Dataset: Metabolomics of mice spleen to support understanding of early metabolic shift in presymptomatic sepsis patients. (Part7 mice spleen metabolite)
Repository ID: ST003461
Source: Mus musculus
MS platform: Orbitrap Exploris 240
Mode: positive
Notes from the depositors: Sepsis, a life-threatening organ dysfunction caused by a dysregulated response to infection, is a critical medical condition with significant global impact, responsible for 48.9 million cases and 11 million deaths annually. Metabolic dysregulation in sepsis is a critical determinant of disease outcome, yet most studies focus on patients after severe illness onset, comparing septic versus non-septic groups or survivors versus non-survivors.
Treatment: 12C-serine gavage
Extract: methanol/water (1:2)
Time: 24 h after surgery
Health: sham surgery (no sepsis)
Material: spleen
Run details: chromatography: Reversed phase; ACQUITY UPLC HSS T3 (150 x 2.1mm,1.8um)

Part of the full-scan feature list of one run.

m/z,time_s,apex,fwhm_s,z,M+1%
514.731,387,3.0e5,3,2,76
529.939,387,2.9e5,3,-,-
579.515,387,2.2e5,3,-,-
520.630,387,2.1e5,3,-,-
374.239,387,1.6e5,3,-,-
589.976,387,1.6e5,3,3,112
632.310,387,1.6e5,3,-,-
304.175,387,1.3e5,87,-,-
281.150,387,1.1e6,3,-,-
724.393,387,1.0e6,3,2,58
472.276,387,8.5e5,3,-,-
642.666,387,8.1e5,3,3,95
554.330,387,7.2e5,3,-,-
724.143,387,6.5e5,3,2,137
234.134,387,6.2e5,3,-,-
579.916,387,4.8e5,3,-,-
482.251,387,4.5e5,3,-,-
579.716,387,3.8e5,3,-,-
637.994,387,3.8e5,3,3,109
594.982,387,3.7e5,3,-,-
705.391,387,3.1e5,3,3,108
512.584,387,3.0e5,3,-,-
156.102,387,2.9e5,3,-,-
482.503,387,2.7e5,3,-,-
317.147,387,2.2e5,4,-,-
85.327,387,2.1e5,3,-,-
462.291,387,2.1e5,4,-,-
805.896,387,2.0e5,3,-,-
491.240,387,1.9e5,3,-,-
647.115,387,1.7e5,5,-,-
538.268,387,1.4e5,4,-,-
104.071,387,1.4e5,4,-,-
139.075,387,1.2e5,5,-,-
644.341,388,7.1e5,4,2,68
596.584,388,7.1e5,3,2,107
596.834,388,6.7e5,3,2,59
652.854,388,6.2e5,3,2,64
583.835,388,2.7e5,3,-,-
813.416,388,2.2e5,3,-,-
316.223,388,1.8e5,3,-,-
600.824,388,1.6e5,3,-,-
583.377,388,1.2e5,6,2,91
573.817,389,1.2e6,3,2,55
567.290,389,7.3e5,3,3,92
205.083,389,6.7e5,5,-,-
371.228,389,6.2e5,3,-,-
159.092,389,5.2e5,3,-,-
819.456,389,4.8e5,3,-,-
818.788,389,3.7e5,3,-,-
819.790,389,3.2e5,3,-,-
726.628,389,3.0e5,3,-,-
513.275,389,2.3e5,2,-,-
612.322,389,2.0e5,3,-,-
751.639,389,2.0e5,4,-,-
751.889,389,1.3e5,3,-,-
940.947,389,1.3e5,4,-,-
222.149,389,1.2e5,5,-,-
614.343,389,1.2e5,3,-,-
334.180,389,1.2e6,3,-,-
117.070,389,8.4e5,5,-,-
595.664,389,6.6e5,3,3,96
688.844,389,4.9e5,3,-,-
356.161,389,2.8e5,3,-,-
769.153,389,2.6e5,3,-,-
768.903,389,2.3e5,4,2,47
185.128,389,2.0e5,3,-,-
671.401,389,1.6e5,3,-,-
440.250,389,1.4e5,3,-,-
768.651,389,1.1e5,3,-,-
158.118,389,1.1e5,7,-,-
748.134,390,8.1e5,3,2,58
747.883,390,4.5e5,3,2,130
559.671,390,4.0e5,3,3,83
316.127,390,3.9e5,3,-,-
569.377,390,3.6e5,3,-,-
657.323,390,2.8e5,3,2,68
732.368,390,2.6e5,3,-,-
598.910,390,2.2e5,3,-,-
421.212,390,1.1e5,5,-,-
646.034,391,7.8e5,3,3,90
528.935,391,7.1e5,3,3,87
790.660,391,6.9e5,3,2,66
600.336,391,6.3e5,3,3,58
790.410,391,4.3e5,3,2,151
632.730,391,3.4e5,3,-,-
438.551,391,3.3e5,3,3,66
776.102,391,2.9e5,3,-,-
373.281,391,2.8e5,3,-,-
776.771,391,2.5e5,3,-,-
635.533,391,2.4e5,4,-,-
598.709,391,2.1e5,3,-,-
635.733,391,2.1e5,3,-,-
633.131,391,2.1e5,3,-,-
524.812,391,1.9e5,3,-,-
800.114,391,1.3e5,3,3,126
287.137,391,7.9e5,3,-,-
387.260,391,6.6e5,3,-,-
401.287,391,6.4e5,3,-,-
533.348,391,5.5e5,2,2,54
618.098,391,5.4e5,3,-,-
446.260,391,5.2e5,3,-,-
632.931,391,3.5e5,3,-,-
617.847,391,3.3e5,3,2,113
166.086,391,2.8e5,3,-,-
309.144,391,2.6e5,3,-,-
794.413,391,2.6e5,3,-,-
632.530,391,2.3e5,3,-,-
794.164,391,2.3e5,3,-,-
823.461,391,2.2e5,3,3,144
618.599,391,1.8e5,3,-,-
409.242,391,1.7e5,3,-,-
793.911,391,1.5e5,5,-,-
424.753,391,1.5e5,3,-,-
314.217,391,1.4e5,7,-,-
635.932,391,1.4e5,3,-,-
633.331,391,1.1e5,3,-,-
772.901,391,1.1e5,4,-,-
578.803,391,1.1e5,3,-,-
661.103,392,1.2e6,3,-,-
880.132,392,1.1e6,3,3,170
297.127,392,7.6e5,3,-,-
174.149,392,7.0e5,3,-,-
614.076,392,5.0e5,3,2,41
613.825,392,4.4e5,4,2,94
617.137,392,3.8e5,4,-,-
616.936,392,3.6e5,3,-,-
451.219,392,3.3e5,7,1,27
617.338,392,2.8e5,4,-,-
694.852,392,2.7e5,3,-,-
571.962,392,2.7e5,3,3,97
718.039,392,2.6e5,3,-,-
837.176,392,2.4e5,3,-,-
528.683,392,2.0e5,3,-,-
669.943,392,1.9e5,3,-,-
666.348,392,1.8e5,3,-,-
297.191,392,1.8e5,3,-,-
495.293,392,1.8e5,3,-,-
836.926,392,1.8e5,3,2,142
818.099,392,1.4e5,3,3,205
99.044,392,1.3e5,5,-,-
160.133,392,1.3e5,3,-,-
703.338,392,1.1e5,3,-,-
670.145,392,1.1e5,3,-,-
487.290,392,1.1e5,3,-,-
918.475,393,1.2e6,3,3,134
770.668,393,7.7e5,3,2,149
642.833,393,7.3e5,3,-,-
642.583,393,5.3e5,3,2,88
616.735,393,2.8e5,3,-,-
694.603,393,2.5e5,3,-,-
702.587,393,2.4e5,3,-,-
485.251,393,2.4e5,3,-,-
418.265,393,2.2e5,3,-,-
381.724,393,2.1e5,3,-,-
632.051,393,2.0e5,3,-,-
856.441,393,1.7e5,3,3,113
551.888,393,1.2e5,3,-,-
608.602,393,1.1e5,3,-,-
217.107,393,1.1e5,3,-,-
285.124,393,6.9e5,3,-,-
580.294,393,6.8e5,3,3,99
164.074,393,4.5e5,3,-,-
372.202,393,3.9e5,3,-,-
658.698,393,2.7e5,3,-,-
503.325,393,1.1e5,3,-,-
651.917,394,5.4e5,3,2,66
557.650,394,5.1e5,3,3,91
434.947,394,4.9e5,3,3,78
369.153,394,4.9e5,3,-,-
334.176,394,4.8e5,3,-,-
716.383,394,4.3e5,3,-,-
347.171,394,3.1e5,3,-,-
575.778,394,2.5e5,3,-,-
554.986,394,2.4e5,3,3,73
364.187,394,1.8e5,4,-,-
716.715,394,1.4e5,3,-,-
802.418,394,1.2e5,3,-,-
282.142,395,1.1e6,3,-,-
656.349,395,1.1e6,3,2,79
120.081,395,9.1e5,3,-,-
540.260,395,8.6e5,3,2,56
253.152,395,7.9e5,3,-,-
260.160,395,7.5e5,3,-,-
132.102,395,5.4e5,3,-,-
332.218,395,4.4e5,3,-,-
289.095,395,3.7e5,3,-,-
483.238,395,3.5e5,3,-,-
619.939,395,2.4e5,3,-,-
223.154,395,2.4e5,5,-,-
716.892,395,1.4e5,3,-,-
738.650,395,4.9e5,3,-,-
774.672,395,3.6e5,3,-,-
738.148,395,2.9e5,2,-,-
130.086,395,2.8e5,8,-,-
372.223,395,2.5e5,3,-,-
774.171,395,2.3e5,3,-,-
535.540,395,2.1e5,3,-,-
713.384,395,1.8e5,3,3,136
542.799,395,1.7e5,3,-,-
535.791,395,1.5e5,3,-,-
699.417,396,1.1e6,3,2,73
86.096,396,5.8e5,3,-,-
738.400,396,5.1e5,3,2,52
267.168,396,5.1e5,3,-,-
415.219,396,4.5e5,3,-,-
490.286,396,3.8e5,3,-,-
430.275,396,3.8e5,3,3,78
655.395,396,3.6e5,3,3,94
592.838,396,2.0e5,3,-,-
331.989,396,1.7e5,3,3,86
413.545,397,1.0e6,4,3,80
296.158,397,9.6e5,3,-,-
642.351,397,8.4e5,3,-,-
256.166,397,6.8e5,3,-,-
257.150,397,5.9e5,3,-,-
626.822,397,5.5e5,3,2,73
466.614,397,4.9e5,3,3,83
650.706,397,4.3e5,3,3,112
644.909,397,4.0e5,3,2,68
225.160,397,2.5e5,3,-,-
336.192,397,1.9e5,4,-,-
630.805,397,1.7e5,3,-,-
646.773,397,1.6e5,3,-,-
418.551,397,1.4e5,3,-,-
642.101,397,6.6e5,3,2,103
316.223,397,3.6e5,3,-,-
855.798,397,2.6e5,3,3,145
338.205,397,2.5e5,3,-,-
187.096,397,2.4e5,3,-,-
495.767,397,2.1e5,3,-,-
201.123,397,1.5e5,6,-,-
111.080,397,1.4e5,12,-,-
774.587,398,6.1e5,4,-,-
774.445,398,5.1e5,3,-,-
776.446,398,4.3e5,3,-,-
397.748,398,4.2e5,3,-,-
903.350,398,3.5e5,4,-,-
774.874,398,3.2e5,3,-,-
679.642,398,3.2e5,3,-,-
774.731,398,3.1e5,4,-,-
776.733,398,3.1e5,4,-,-
774.300,398,3.0e5,4,-,-
905.852,398,2.7e5,4,-,-
791.740,398,2.6e5,3,-,-
903.184,398,2.6e5,3,3,124
903.684,398,2.6e5,5,-,-
776.875,398,2.5e5,5,-,-
677.890,398,2.3e5,4,-,-
678.015,398,2.3e5,3,-,-
905.686,398,2.3e5,4,-,-
557.328,398,2.2e5,3,-,-
781.448,398,2.1e5,3,-,-
729.777,398,1.8e5,3,-,-
781.586,398,1.5e5,4,-,-
781.728,398,1.4e5,4,-,-
778.166,398,1.3e5,3,-,-
679.391,398,1.2e5,3,-,-
687.885,399,5.8e5,3,2,53
688.136,399,5.3e5,3,-,-
776.589,399,4.1e5,5,-,-
776.303,399,3.2e5,4,-,-
447.228,399,3.0e5,5,3,92
687.634,399,3.0e5,3,-,-
334.223,399,2.8e5,3,-,-
783.589,399,2.7e5,3,-,-
791.881,399,2.3e5,4,-,-
925.863,399,2.2e5,3,-,-
925.696,399,2.1e5,3,-,-
923.528,399,2.0e5,3,-,-
914.186,399,1.9e5,3,-,-
792.026,399,1.9e5,3,-,-
783.733,399,1.7e5,3,-,-
911.963,399,1.5e5,4,-,-
358.243,399,1.5e5,6,-,-
879.675,399,1.5e5,3,-,-
783.876,399,1.4e5,3,-,-
674.321,399,1.0e6,3,2,68
328.223,399,9.8e5,3,-,-
642.373,399,9.6e5,3,2,68
690.289,399,7.5e5,3,2,62
73.704,399,6.6e5,3,-,-
73.760,399,5.0e5,3,-,-
753.865,399,4.7e5,3,-,-
793.884,399,3.9e5,3,-,-
662.346,399,3.8e5,3,3,100
794.027,399,3.7e5,4,-,-
754.152,399,3.3e5,3,-,-
754.008,399,3.3e5,3,-,-
701.280,399,2.9e5,3,2,56
726.386,399,2.7e5,4,-,-
689.786,399,2.5e5,3,-,-
771.302,399,2.4e5,3,-,-
906.492,399,2.3e5,3,-,-
753.721,399,2.2e5,3,-,-
911.677,399,2.1e5,3,-,-
521.782,399,2.0e5,3,-,-
668.874,399,1.8e5,3,-,-
336.138,399,1.8e5,5,-,-
800.174,399,1.8e5,3,-,-
771.159,399,1.8e5,4,-,-
73.816,399,1.7e5,3,-,-
793.597,399,1.6e5,3,-,-
791.595,399,1.6e5,4,-,-
212.118,399,1.6e5,3,-,-
392.218,399,1.5e5,5,-,-
794.170,399,1.5e5,3,-,-
906.828,399,1.4e5,3,-,-
460.528,399,1.4e5,3,-,-
887.839,399,1.4e5,3,-,-
781.871,399,1.3e5,3,-,-
923.358,399,1.3e5,3,3,159
754.294,399,1.2e5,3,-,-
73.703,399,1.1e5,3,-,-
760.865,399,1.0e5,3,-,-
352.221,400,1.0e6,3,-,-
213.160,400,8.2e5,3,-,-
308.160,400,8.1e5,2,-,-
631.844,400,6.5e5,3,-,-
375.202,400,5.1e5,3,-,-
631.594,400,4.8e5,3,2,95
879.340,400,3.4e5,3,-,-
612.312,400,3.0e5,3,-,-
575.777,400,2.9e5,3,-,-
382.245,400,2.8e5,3,-,-
879.508,400,2.7e5,3,-,-
841.789,400,2.4e5,3,3,155
771.445,400,2.2e5,3,-,-
160.133,400,2.0e5,4,-,-
622.957,400,1.9e5,3,-,-
698.848,400,1.8e5,3,-,-
199.126,400,1.8e5,20,-,-
899.519,400,1.6e5,3,-,-
127.075,400,1.2e5,33,-,-
899.684,400,1.2e5,5,-,-
689.107,401,1.3e6,3,2,117
718.616,401,1.2e6,3,-,-
956.816,401,7.3e5,3,3,160
918.472,401,7.1e5,3,3,142
651.546,401,5.3e5,3,-,-
566.275,401,4.8e5,3,2,52
590.969,401,4.0e5,3,3,81
534.312,401,3.6e5,3,-,-
720.146,401,2.7e5,3,-,-
651.145,401,2.6e5,3,-,-
198.160,401,2.4e5,3,-,-
719.897,401,2.0e5,3,-,-
819.173,401,1.9e5,3,-,-
679.867,401,1.7e5,3,-,-
253.116,401,1.3e5,3,-,-
186.112,401,1.2e5,6,-,-
263.139,401,1.3e6,4,1,16
430.243,401,1.2e6,3,1,27
609.656,401,7.9e5,3,3,92
689.859,401,7.5e5,3,-,-
710.906,401,7.0e5,3,2,61
267.134,401,6.9e5,2,-,-
160.075,401,6.4e5,3,-,-
185.128,401,6.1e5,3,-,-
255.110,401,4.9e5,2,-,-
157.133,401,4.8e5,3,-,-
289.115,401,3.3e5,2,-,-
651.746,401,3.0e5,3,-,-
416.249,401,2.4e5,3,-,-
711.924,401,1.8e5,2,-,-
297.126,402,1.1e6,3,-,-
480.251,402,7.1e5,3,2,50
592.064,402,4.1e5,3,-,-
591.813,402,3.8e5,3,2,68
788.749,402,3.8e5,3,3,102
267.180,402,3.6e5,5,-,-
165.091,402,2.0e5,6,-,-
506.317,402,1.3e5,3,-,-
158.096,402,1.1e5,40,-,-
788.909,403,7.1e5,3,2,110
419.209,403,3.6e5,3,-,-
664.105,403,3.4e5,3,2,45
789.911,403,2.8e5,3,-,-
412.209,403,2.6e5,3,-,-
749.410,403,2.6e5,3,-,-
554.811,403,1.1e5,3,-,-
885.471,403,1.1e5,3,-,-
275.113,403,8.0e5,6,1,13
257.149,403,6.5e5,4,-,-
628.664,403,5.7e5,3,3,105
582.786,403,5.7e5,3,2,64
275.160,403,5.0e5,5,-,-
237.123,403,4.1e5,3,-,-
654.347,403,3.3e5,4,-,-
654.149,403,3.1e5,3,-,-
799.675,403,3.0e5,3,-,-
817.183,403,2.9e5,3,2,146
73.065,403,2.3e5,6,-,-
799.425,403,1.9e5,6,2,138
551.319,403,1.6e5,3,-,-
527.314,403,1.5e5,3,-,-
285.121,403,1.3e5,3,-,-
378.202,404,6.8e5,3,-,-
817.433,404,4.9e5,3,2,72
186.149,404,4.5e5,3,-,-
306.191,404,3.5e5,3,-,-
